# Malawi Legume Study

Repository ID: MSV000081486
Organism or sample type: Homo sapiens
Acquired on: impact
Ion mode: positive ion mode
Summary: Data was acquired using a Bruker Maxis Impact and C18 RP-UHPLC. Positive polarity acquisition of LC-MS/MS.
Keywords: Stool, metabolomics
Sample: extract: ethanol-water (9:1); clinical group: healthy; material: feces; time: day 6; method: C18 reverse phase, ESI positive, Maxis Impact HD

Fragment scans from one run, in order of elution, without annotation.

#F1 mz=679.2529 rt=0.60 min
Intense (25-100%): 337.1044, 338.1076, 365.1339, 366.1407
Moderate (5-25%): 149.0578, 319.7742, 362.9021, 497.0219, 548.7368, 608.4995

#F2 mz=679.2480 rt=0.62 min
Intense (25-100%): 337.1049, 365.1370
Moderate (5-25%): 225.0216, 329.0396, 337.0642, 338.1088, 366.1430, 382.8878, 391.0587, 616.3864

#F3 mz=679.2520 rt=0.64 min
Intense (25-100%): 337.1066, 365.1355, 366.1413
Moderate (5-25%): 124.0407, 204.0919, 247.9914, 285.9921, 353.0823, 367.1384, 372.7430

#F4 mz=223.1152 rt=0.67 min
Intense (25-100%): 158.0954, 176.1072
Moderate (5-25%): 119.0698, 120.0769, 177.1110, 223.1189
Faint (0-5%): 118.0631, 130.0600, 143.0761, 195.9592

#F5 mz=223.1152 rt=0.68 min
Intense (25-100%): 176.1065
Moderate (5-25%): 158.0951, 177.1076
Faint (0-5%): 119.0716, 130.0659, 132.0773, 143.0718, 176.0714

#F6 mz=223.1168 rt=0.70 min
Intense (25-100%): 176.1070
Moderate (5-25%): 119.0728, 158.0936, 177.1082
Faint (0-5%): 118.0664, 120.0810, 148.0754, 149.0583, 176.0744, 223.1167

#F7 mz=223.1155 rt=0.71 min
Intense (25-100%): 176.1064
Moderate (5-25%): 118.0635, 119.0726, 158.0975, 177.1098, 223.1174
Faint (0-5%): 117.0564, 120.0790, 182.9475, 206.0821

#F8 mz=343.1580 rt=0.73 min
Intense (25-100%): 105.0343, 163.0760
Moderate (5-25%): 77.0390, 164.0787, 165.0821, 233.0591, 259.1202, 305.0116, 318.8901, 341.2709

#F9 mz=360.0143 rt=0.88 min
Intense (25-100%): 163.0751
Moderate (5-25%): 137.0441, 149.0634, 164.0787, 215.0800, 251.9293, 260.9052, 313.0666, 338.0725, 343.3566

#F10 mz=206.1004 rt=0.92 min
Intense (25-100%): 146.0596, 188.0699
Moderate (5-25%): 105.0334, 118.0675, 142.0645, 143.0707, 144.0800, 147.0635, 189.0788, 195.0448

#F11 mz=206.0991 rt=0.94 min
Intense (25-100%): 146.0591, 188.0697
Moderate (5-25%): 105.0334, 118.0641, 132.0804, 147.0639, 159.0885, 170.0529, 189.0739
Faint (0-5%): 142.0635

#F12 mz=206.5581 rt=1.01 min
Intense (25-100%): 146.0590, 188.0707, 189.0701
Moderate (5-25%): 117.0589, 118.0667, 130.0630, 144.0158, 159.0942, 165.1093, 190.0832

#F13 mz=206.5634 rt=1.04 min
Intense (25-100%): 188.0685
Moderate (5-25%): 77.0248, 105.0321, 146.0594, 159.0972, 189.0709, 191.0276, 197.0114, 200.9482, 204.0573

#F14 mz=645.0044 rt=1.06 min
Intense (25-100%): 191.0679, 215.1781, 270.8803, 322.9737, 326.9439, 337.1053, 516.0291, 524.9993, 531.0512, 645.0114

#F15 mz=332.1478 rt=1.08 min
Intense (25-100%): 149.0590
Moderate (5-25%): 105.0334, 150.0622
Faint (0-5%): 149.0092, 151.0611, 265.9596, 330.2174

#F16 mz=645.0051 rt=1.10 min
Intense (25-100%): 149.0534, 160.0017, 256.8394, 290.9250, 325.8476, 348.9417, 392.1396, 511.9626, 593.6334, 645.0108

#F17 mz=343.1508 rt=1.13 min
Intense (25-100%): 105.0336, 163.0756
Moderate (5-25%): 149.0597, 163.1373, 164.0769, 227.0628, 248.9372, 261.0088, 281.3509, 305.6703

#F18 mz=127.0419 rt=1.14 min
Intense (25-100%): 84.9592, 127.0384
Moderate (5-25%): 103.0079, 111.0409
Faint (0-5%): 81.0323, 82.0635, 85.9669, 102.9738, 109.0271

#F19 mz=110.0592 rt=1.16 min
Intense (25-100%): 87.0047, 88.0226, 96.0090, 97.0300, 98.0193
Moderate (5-25%): 77.9981, 80.0007, 97.0109, 106.0210, 110.0590

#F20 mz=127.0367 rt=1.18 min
Intense (25-100%): 127.0382
Moderate (5-25%): 84.9590, 120.9879
Faint (0-5%): 81.0354, 98.9842, 100.0255, 102.9429, 108.0435, 110.0315

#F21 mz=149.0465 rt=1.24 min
Intense (25-100%): 105.0341
Moderate (5-25%): 88.0779, 95.0485, 106.0381, 108.0055, 133.0069, 143.0590

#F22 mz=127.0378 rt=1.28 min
Intense (25-100%): 127.0379
Moderate (5-25%): 84.9586, 108.0455, 110.0319
Faint (0-5%): 109.0285, 109.0632, 110.0591

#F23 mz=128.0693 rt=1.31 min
Intense (25-100%): 111.0473, 128.0714
Moderate (5-25%): 81.0330, 82.0686, 109.0309, 116.0020, 126.0852

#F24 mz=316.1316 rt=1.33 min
Intense (25-100%): 149.0593
Moderate (5-25%): 105.0339, 150.0639

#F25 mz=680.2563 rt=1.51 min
Intense (25-100%): 337.1034, 365.1373
Moderate (5-25%): 338.1098, 366.1374, 444.4699, 450.2127, 533.9573, 622.0262
Faint (0-5%): 365.0149, 502.8202

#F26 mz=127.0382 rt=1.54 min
Intense (25-100%): 127.0378
Moderate (5-25%): 84.0439, 84.9601, 91.0276, 102.9705, 111.0438, 117.0029
Faint (0-5%): 86.9569

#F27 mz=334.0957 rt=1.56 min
Intense (25-100%): 149.0587
Moderate (5-25%): 150.0616
Faint (0-5%): 105.0338, 149.1012, 169.1313, 284.0831, 293.0761, 317.0529, 319.3798

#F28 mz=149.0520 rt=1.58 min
Intense (25-100%): 105.0345
Moderate (5-25%): 99.0067, 105.0105, 106.0399, 122.0014, 132.0983

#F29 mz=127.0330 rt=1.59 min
Intense (25-100%): 84.9587
Moderate (5-25%): 84.0828, 102.9442, 102.9709, 109.0959, 120.9821

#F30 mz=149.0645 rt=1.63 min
Intense (25-100%): 105.0338
Moderate (5-25%): 77.0403, 130.0480
Faint (0-5%): 80.9908, 106.0392, 106.9609, 139.9839

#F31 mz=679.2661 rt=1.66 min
Intense (25-100%): 337.1038, 365.1355
Moderate (5-25%): 337.0410, 338.1133, 366.1451, 563.9162, 584.0519, 604.7680
Faint (0-5%): 363.0748, 376.0726

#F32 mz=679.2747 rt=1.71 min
Intense (25-100%): 337.1068, 365.1352
Moderate (5-25%): 366.1412
Faint (0-5%): 316.1590, 339.1129, 365.0098, 365.0701, 401.9372, 402.9552, 422.1341

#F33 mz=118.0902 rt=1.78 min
Intense (25-100%): 76.3751

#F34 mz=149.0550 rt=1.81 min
Intense (25-100%): 105.0346
Moderate (5-25%): 78.0422, 93.0668, 98.9958, 106.9643, 116.9657, 124.0073, 130.0137, 131.9343, 142.0236

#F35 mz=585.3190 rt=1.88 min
Intense (25-100%): 314.1707, 315.1695, 585.3245
Moderate (5-25%): 99.0643, 116.0693, 171.1205, 217.1158, 364.9483, 415.2156, 422.6848

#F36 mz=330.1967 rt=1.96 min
Intense (25-100%): 149.0597
Moderate (5-25%): 105.0344, 150.0613, 156.0781, 183.1507, 211.1404, 274.1572, 330.2014
Faint (0-5%): 126.0556, 166.0300

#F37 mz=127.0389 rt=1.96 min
Intense (25-100%): 84.9600, 127.0408
Moderate (5-25%): 75.9463, 102.9686
Faint (0-5%): 86.9566, 108.0441, 110.0372

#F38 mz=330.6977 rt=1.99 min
Intense (25-100%): 149.0601
Moderate (5-25%): 85.0276, 105.0344, 147.0642, 150.0598, 156.0748, 166.0343, 183.1509
Faint (0-5%): 129.0583, 130.0607

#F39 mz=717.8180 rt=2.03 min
Intense (25-100%): 138.0545, 168.0641, 204.0855, 366.1380
Moderate (5-25%): 169.0676, 349.7429, 367.1501, 478.2630, 704.3170, 704.3782

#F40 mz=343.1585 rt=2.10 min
Intense (25-100%): 163.0739
Moderate (5-25%): 105.0339, 164.0777, 177.0979, 188.9148, 214.1269, 219.0311, 281.1233, 306.7843, 343.1559

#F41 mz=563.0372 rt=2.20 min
Intense (25-100%): 293.0123
Moderate (5-25%): 271.0320, 294.0117, 295.0098, 311.0301, 317.1086, 337.1142, 365.2747, 463.0386, 538.9774

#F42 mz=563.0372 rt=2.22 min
Intense (25-100%): 293.0097, 295.0094
Moderate (5-25%): 215.0175, 247.1171, 294.0124, 311.0209, 313.0464, 337.1042, 437.9684, 465.4312

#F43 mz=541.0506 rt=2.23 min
Intense (25-100%): 156.0090, 271.0302
Moderate (5-25%): 157.0124, 194.9805, 215.0205, 272.0305, 273.0293, 287.3480, 337.1048, 363.0143

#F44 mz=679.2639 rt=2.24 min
Intense (25-100%): 337.1049, 365.1340, 366.1374
Moderate (5-25%): 266.1557, 338.1109
Faint (0-5%): 270.9765, 370.9590, 492.1121, 573.5009, 675.7128

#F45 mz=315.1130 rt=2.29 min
Intense (25-100%): 149.0592
Moderate (5-25%): 105.0337, 150.0616
Faint (0-5%): 149.0298

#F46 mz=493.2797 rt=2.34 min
Intense (25-100%): 466.2732, 493.2870
Moderate (5-25%): 147.0497, 155.1114, 175.0409, 197.0103, 407.0535, 409.0540, 411.2054, 421.2104

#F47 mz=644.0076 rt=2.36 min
Intense (25-100%): 644.0087
Moderate (5-25%): 150.0700, 329.1250, 337.1113, 340.1896, 416.0131, 432.4351, 545.1812, 587.0833, 589.2620

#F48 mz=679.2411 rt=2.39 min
Intense (25-100%): 337.1024, 365.1359
Moderate (5-25%): 337.2878, 366.1399, 435.0253, 574.9649, 575.9716, 648.9409, 676.1889, 676.3373

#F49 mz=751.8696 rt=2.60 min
Intense (25-100%): 138.0549, 168.0661, 204.0865, 366.1389, 545.2848
Moderate (5-25%): 126.0569, 139.0550, 144.0658, 227.1778, 546.3002

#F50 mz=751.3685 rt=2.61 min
Intense (25-100%): 138.0546, 168.0642, 204.0838, 366.1391
Moderate (5-25%): 126.0549, 186.0733, 367.1412, 545.2885, 546.2980, 751.3725

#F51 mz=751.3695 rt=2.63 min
Intense (25-100%): 126.0539, 138.0542, 168.0647, 204.0866, 366.1371, 367.1456, 545.2896
Moderate (5-25%): 145.0506, 337.1053, 368.1502

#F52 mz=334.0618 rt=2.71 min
Intense (25-100%): 149.0595, 150.0640
Moderate (5-25%): 105.0343, 149.0384, 176.1061, 207.0981, 283.7824
Faint (0-5%): 91.0402, 111.0440, 158.0991

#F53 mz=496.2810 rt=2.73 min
Intense (25-100%): 147.0426, 206.1196, 496.2829
Moderate (5-25%): 105.0345, 128.1060, 255.1126, 277.1906, 301.1199, 319.1288, 350.2440

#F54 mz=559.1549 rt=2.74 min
Intense (25-100%): 162.0540, 190.0480
Moderate (5-25%): 134.0599, 163.0604, 204.0821, 208.0577, 334.0867, 337.0965, 414.9773, 535.7674

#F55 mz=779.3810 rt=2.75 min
Intense (25-100%): 138.0540, 168.0642, 204.0845, 366.1399, 367.1418
Moderate (5-25%): 181.0934, 186.0794, 461.2215, 545.2812, 546.3024

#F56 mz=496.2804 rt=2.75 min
Intense (25-100%): 128.1063, 147.0430, 206.1188, 277.1931, 350.2426, 496.2843
Moderate (5-25%): 255.1140, 283.1068, 301.1182, 302.1043

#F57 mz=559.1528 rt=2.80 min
Intense (25-100%): 162.0559
Moderate (5-25%): 163.0634, 171.1054, 190.0528, 208.0577, 285.0648, 334.0918, 352.1025, 402.1082, 483.7664

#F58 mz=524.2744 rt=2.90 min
Intense (25-100%): 147.0432, 177.0535, 204.1026, 337.1023, 524.2799
Moderate (5-25%): 128.1084, 173.0909, 269.0281, 275.1763, 305.1850

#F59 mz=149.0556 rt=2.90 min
Intense (25-100%): 105.0338
Moderate (5-25%): 103.9841, 130.0835

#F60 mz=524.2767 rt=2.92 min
Intense (25-100%): 128.1081, 177.0552, 524.2789
Moderate (5-25%): 147.0427, 204.1011, 205.0835, 231.1196, 338.1137, 348.2233, 378.2426

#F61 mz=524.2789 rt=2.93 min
Intense (25-100%): 177.0547, 524.2756
Moderate (5-25%): 128.1071, 129.1102, 147.0424, 204.1050, 234.1096, 337.1059, 348.2271, 360.2279

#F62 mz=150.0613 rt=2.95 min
Intense (25-100%): 105.0340, 122.0191, 131.9989, 150.0631
Moderate (5-25%): 119.0103, 123.9722, 128.0176, 133.0776

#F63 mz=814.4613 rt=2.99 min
Intense (25-100%): 255.2106, 592.3876, 814.4648
Moderate (5-25%): 168.0594, 204.0867, 210.9627, 337.1077, 543.2253, 556.2276, 754.4411

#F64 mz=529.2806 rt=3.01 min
Intense (25-100%): 147.0435, 204.1032, 421.2145, 529.2816
Moderate (5-25%): 119.0514, 205.1036, 218.1182, 258.1458, 323.0992, 422.2168

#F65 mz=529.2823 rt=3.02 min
Intense (25-100%): 147.0433, 204.1019, 218.1174, 421.2112, 529.2860
Moderate (5-25%): 148.0451, 205.1048, 258.1470, 275.1803, 422.2144

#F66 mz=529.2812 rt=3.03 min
Intense (25-100%): 147.0446, 204.1013, 421.2108, 529.2811
Moderate (5-25%): 205.1044, 218.1161, 275.1752, 337.1049
Faint (0-5%): 355.1331, 422.2185

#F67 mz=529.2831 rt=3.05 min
Intense (25-100%): 147.0433, 204.1028, 421.2141, 529.2783
Moderate (5-25%): 86.0987, 199.1417, 204.0712, 205.1111, 275.1695, 422.2139

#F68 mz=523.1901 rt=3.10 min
Intense (25-100%): 177.0548, 255.1127, 283.1060, 301.1180, 521.1627
Moderate (5-25%): 178.0535, 240.0867, 241.0890, 302.1238, 337.1039

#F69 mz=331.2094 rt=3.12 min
Intense (25-100%): 149.0594, 331.2084
Moderate (5-25%): 105.0346, 150.0613, 329.1944
Faint (0-5%): 149.0159

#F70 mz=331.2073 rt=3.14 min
Intense (25-100%): 149.0594, 331.2090
Moderate (5-25%): 150.0638, 329.1925
Faint (0-5%): 85.0266, 105.0300, 285.0415, 315.1170

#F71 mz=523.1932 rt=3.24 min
Intense (25-100%): 241.0947, 255.1131, 283.1075, 301.1196, 302.1244
Moderate (5-25%): 177.0550, 198.0815, 226.0764, 256.1165, 459.1407

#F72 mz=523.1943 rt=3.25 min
Intense (25-100%): 283.1081, 301.1181
Moderate (5-25%): 212.0950, 226.0673, 229.0980, 241.0966, 255.1122, 284.1119, 302.1218, 347.1641

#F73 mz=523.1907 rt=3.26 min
Intense (25-100%): 241.0969, 283.1062, 301.1191
Moderate (5-25%): 226.0712, 227.1167, 240.0889, 242.0976, 255.1115, 302.1204, 347.1551

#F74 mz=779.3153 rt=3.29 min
Intense (25-100%): 465.2025, 466.2030
Moderate (5-25%): 157.0903, 264.0230, 340.1029, 373.8296, 462.9660, 465.1323, 681.1213, 695.0961

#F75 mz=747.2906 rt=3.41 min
Intense (25-100%): 433.1738, 434.1719
Moderate (5-25%): 179.0302, 238.9610, 429.0592, 429.1148, 433.0773, 435.1861, 444.1175, 719.5762

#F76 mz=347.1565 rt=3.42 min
Intense (25-100%): 255.1110, 301.1189
Moderate (5-25%): 200.1291, 227.0803, 227.1212, 240.0912, 241.0950, 256.1158, 283.1087, 302.1294

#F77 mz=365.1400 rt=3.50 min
Intense (25-100%): 238.1088, 365.1360
Moderate (5-25%): 150.0549, 164.0696
Faint (0-5%): 164.1635, 178.0382, 240.1074, 287.0296, 349.2164, 363.1754

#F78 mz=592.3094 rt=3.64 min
Intense (25-100%): 343.1648
Moderate (5-25%): 337.1023, 344.1710, 345.1830, 464.1904, 470.2663, 589.2995, 590.2964
Faint (0-5%): 180.1062, 281.1356

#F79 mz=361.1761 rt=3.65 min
Intense (25-100%): 163.0745, 255.1121, 297.1197, 315.1315, 361.1724
Moderate (5-25%): 211.0862, 225.0801, 227.1169, 240.0880, 269.1303

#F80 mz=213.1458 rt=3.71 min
Intense (25-100%): 213.1465
Moderate (5-25%): 95.0882, 155.0770, 161.9995, 182.1075, 199.0650

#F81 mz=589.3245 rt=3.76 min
Intense (25-100%): 343.1668
Moderate (5-25%): 105.0353, 164.0722, 211.1244, 344.1374, 344.1690, 345.1767
Faint (0-5%): 283.1382, 465.2366, 587.2972

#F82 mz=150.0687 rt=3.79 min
Intense (25-100%): 105.0350, 150.0660
Moderate (5-25%): 92.9563, 105.9653, 107.0900, 122.0227, 123.0835, 126.9739, 134.0826, 137.0582

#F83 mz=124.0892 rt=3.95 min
Intense (25-100%): 124.0872
Moderate (5-25%): 107.0604
Faint (0-5%): 80.0519, 84.0566, 84.9605

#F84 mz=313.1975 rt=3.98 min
Intense (25-100%): 149.0592
Moderate (5-25%): 105.0340, 150.0631, 313.1981
Faint (0-5%): 77.0392, 126.0669, 131.0006, 147.0411, 222.0714

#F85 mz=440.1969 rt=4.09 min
Intense (25-100%): 145.0279, 177.0551, 325.1127
Moderate (5-25%): 99.0498, 151.0626, 177.0124, 178.0614, 291.1416, 294.0918, 351.0845

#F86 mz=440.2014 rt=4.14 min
Intense (25-100%): 177.0538
Moderate (5-25%): 117.0349, 121.0670, 145.0305, 146.0295, 149.0558, 178.0555, 243.0874, 353.1154, 392.0281

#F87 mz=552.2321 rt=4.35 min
Intense (25-100%): 395.2307, 413.2397, 529.2160, 530.2239
Moderate (5-25%): 414.2394, 431.2527, 493.1972, 511.1955, 529.1375, 531.2057

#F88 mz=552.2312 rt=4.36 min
Intense (25-100%): 413.2337, 511.2034, 529.2147, 530.2272
Moderate (5-25%): 395.2308, 414.2443, 431.2444, 432.2562, 493.1953, 494.2006

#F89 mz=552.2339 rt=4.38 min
Intense (25-100%): 413.2399, 511.2020, 529.2161, 530.2187
Moderate (5-25%): 337.1105, 395.2293, 431.2457, 449.2574, 493.1888, 531.2277

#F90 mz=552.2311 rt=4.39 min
Intense (25-100%): 413.2354, 529.2194, 530.2218
Moderate (5-25%): 395.2261, 414.2424, 431.2518, 493.1939, 511.2050, 512.1998, 531.2227

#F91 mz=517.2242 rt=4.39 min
Intense (25-100%): 142.9381, 517.2196
Moderate (5-25%): 117.9204, 144.9364, 325.1695, 353.0297, 376.1089, 394.1452, 499.2482, 515.2689

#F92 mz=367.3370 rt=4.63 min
Intense (25-100%): 365.1375, 367.3355
Moderate (5-25%): 114.1011, 135.1165, 147.1155, 173.1289, 213.1659, 255.2198, 262.2192, 365.2034

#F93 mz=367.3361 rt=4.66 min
Intense (25-100%): 365.1340
Moderate (5-25%): 85.0981, 128.9854, 175.1579, 203.1788, 213.1642, 215.1864, 217.2005, 254.2016, 367.3371

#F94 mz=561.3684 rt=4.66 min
Intense (25-100%): 367.3351, 561.3605
Moderate (5-25%): 123.1150, 147.1218, 197.9852, 303.1509, 346.0920, 437.9180, 497.2218, 548.1877

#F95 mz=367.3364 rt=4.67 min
Intense (25-100%): 365.1369, 367.3369
Moderate (5-25%): 135.1154
Faint (0-5%): 81.0725, 98.1117, 121.1038, 137.1294, 147.1178, 149.1304, 257.2282

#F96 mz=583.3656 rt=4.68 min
Intense (25-100%): 199.0219, 583.3646
Moderate (5-25%): 141.0199, 217.0436, 271.0952, 299.1463, 337.1171, 352.9973, 353.1672, 495.9174

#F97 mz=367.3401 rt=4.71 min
Intense (25-100%): 365.1395, 367.3389
Moderate (5-25%): 81.0694, 123.1161, 135.1187, 159.1179, 164.1542, 175.1483, 215.1825, 257.2239

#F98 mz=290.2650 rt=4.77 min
Intense (25-100%): 88.0760, 107.0618, 138.0717, 211.1385, 242.2438, 277.1153
Moderate (5-25%): 90.9748, 122.0795, 215.1461, 260.1355

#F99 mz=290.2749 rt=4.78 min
Intense (25-100%): 242.2488, 271.1442
Moderate (5-25%): 98.0350, 99.1200, 104.0707, 147.0687, 215.0248, 243.2565, 248.1526, 266.0228

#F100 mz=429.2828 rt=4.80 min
Intense (25-100%): 429.2841
Moderate (5-25%): 86.0962, 121.0995, 160.9942, 189.1616, 268.8789, 314.1320, 387.2408, 426.9744, 427.0641
